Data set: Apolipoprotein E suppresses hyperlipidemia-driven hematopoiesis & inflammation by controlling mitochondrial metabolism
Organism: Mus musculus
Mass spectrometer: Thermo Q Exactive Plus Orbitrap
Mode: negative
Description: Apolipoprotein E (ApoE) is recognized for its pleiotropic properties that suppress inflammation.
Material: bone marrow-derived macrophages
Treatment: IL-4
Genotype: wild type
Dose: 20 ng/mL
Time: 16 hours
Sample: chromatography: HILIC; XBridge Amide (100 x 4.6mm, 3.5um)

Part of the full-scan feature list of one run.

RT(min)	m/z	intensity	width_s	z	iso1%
8.56	343.0378	2.1e5	8	-	-
8.56	148.9416	2.1e5	13	-	-
8.56	115.9407	1.9e5	20	-	-
8.56	160.9078	1.8e5	59	-	-
8.56	115.9428	1.3e5	25	-	-
8.56	351.9766	1.1e5	7	-	-
8.56	114.9208	1.0e5	18	-	-
8.56	296.0522	8.9e4	12	-	-
8.56	213.1498	6.5e4	20	-	-
8.58	255.2333	1.1e6	85	-	-
8.58	124.0016	9.9e5	16	-	-
8.58	279.0420	9.8e5	8	-	-
8.58	312.0261	8.4e5	8	-	-
8.58	172.9860	7.4e5	12	-	-
8.58	162.9573	5.8e5	16	-	-
8.58	314.9804	3.3e5	23	-	-
8.58	377.0201	2.0e5	8	-	-
8.58	97.9764	1.2e5	10	-	-
8.58	62.0214	8.2e4	18	-	-
8.58	116.0436	7.1e4	45	-	-
8.61	410.0037	6.2e5	10	-	-
8.61	156.9809	5.0e5	18	-	-
8.61	251.9952	3.5e5	18	-	-
8.61	507.9800	2.0e5	8	-	-
8.61	385.9591	1.8e5	12	-	-
8.61	474.9973	1.7e5	8	-	-
8.61	273.8699	1.1e5	13	-	-
8.64	124.1515	1.1e6	10	-	-
8.64	79.9573	8.5e5	7	-	-
8.64	458.8881	3.0e5	18	-	-
8.64	124.0401	2.0e5	16	-	-
8.64	206.8792	1.3e5	13	-	-
8.64	106.0411	1.1e5	23	-	-
8.64	132.9054	9.4e4	11	-	-
8.64	441.0145	6.8e4	8	-	-
8.67	232.9210	6.9e5	16	-	-
8.67	112.8962	4.8e5	13	-	-
8.67	123.9907	2.9e5	13	-	-
8.67	157.9101	2.8e5	13	-	-
8.67	156.0781	2.7e5	15	-	-
8.67	306.8537	2.6e5	13	-	-
8.67	124.6525	1.8e5	20	-	-
8.67	118.9309	1.6e5	16	-	-
8.67	519.9119	1.6e5	13	-	-
8.67	382.9565	1.5e5	15	-	-
8.67	371.8477	1.2e5	15	-	-
8.67	689.8271	1.2e5	10	-	-
8.67	510.9342	1.2e5	15	-	-
8.67	403.9237	1.1e5	12	-	-
8.67	157.0188	9.3e4	13	-	-
8.69	157.0655	1.0e6	13	-	-
8.69	156.9377	8.2e5	13	-	-
8.69	124.0600	7.9e5	15	-	-
8.69	157.0427	7.3e5	15	-	-
8.69	136.9418	7.3e5	18	-	-
8.69	123.9569	6.3e5	15	-	-
8.69	297.9147	3.8e5	18	-	-
8.69	304.8564	3.3e5	13	-	-
8.69	157.0055	2.8e5	13	-	-
8.69	97.9770	2.5e5	12	-	-
8.69	338.9300	2.3e5	13	-	-
8.69	164.9544	2.2e5	18	-	-
8.69	687.8301	2.0e5	11	-	-
8.69	404.8315	2.0e5	11	-	-
8.69	186.0176	1.9e5	16	-	-
8.69	157.9130	1.7e5	13	-	-
8.69	201.9352	1.7e5	13	-	-
8.69	720.8134	1.7e5	7	-	-
8.69	156.9737	1.6e5	16	-	-
8.69	624.8325	1.6e5	8	-	-
8.69	144.9736	1.6e5	16	-	-
8.69	654.8446	1.6e5	11	-	-
8.69	156.5868	1.5e5	13	-	-
8.69	369.8504	1.4e5	11	-	-
8.69	234.9191	7.4e4	11	-	-
8.72	613.8964	1.4e6	13	1	17
8.72	393.8948	1.2e6	15	-	-
8.72	646.8793	1.1e6	11	-	-
8.72	156.7882	9.0e5	12	3	15
8.72	395.8921	6.5e5	15	-	-
8.72	491.8715	6.3e5	13	-	-
8.72	648.8777	5.6e5	10	-	-
8.72	524.8548	5.6e5	11	-	-
8.72	228.0646	5.2e5	16	-	-
8.72	434.9489	4.3e5	20	-	-
8.72	744.8566	4.2e5	10	-	-
8.72	526.8524	4.1e5	11	-	-
8.72	589.8497	3.6e5	13	-	-
8.72	332.8964	3.0e5	11	-	-
8.72	591.8471	2.7e5	13	-	-
8.72	776.8691	2.5e5	13	-	-
8.72	552.8960	2.3e5	8	-	-
8.72	160.9932	2.3e5	13	-	-
8.72	622.8348	2.2e5	10	-	-
8.72	454.9184	2.2e5	10	-	-
8.72	402.8340	2.1e5	8	-	-
8.72	133.1064	2.1e5	11	-	-
8.72	746.8560	2.1e5	8	-	-
8.72	143.9707	2.0e5	16	-	-
8.72	284.9789	2.0e5	15	-	-
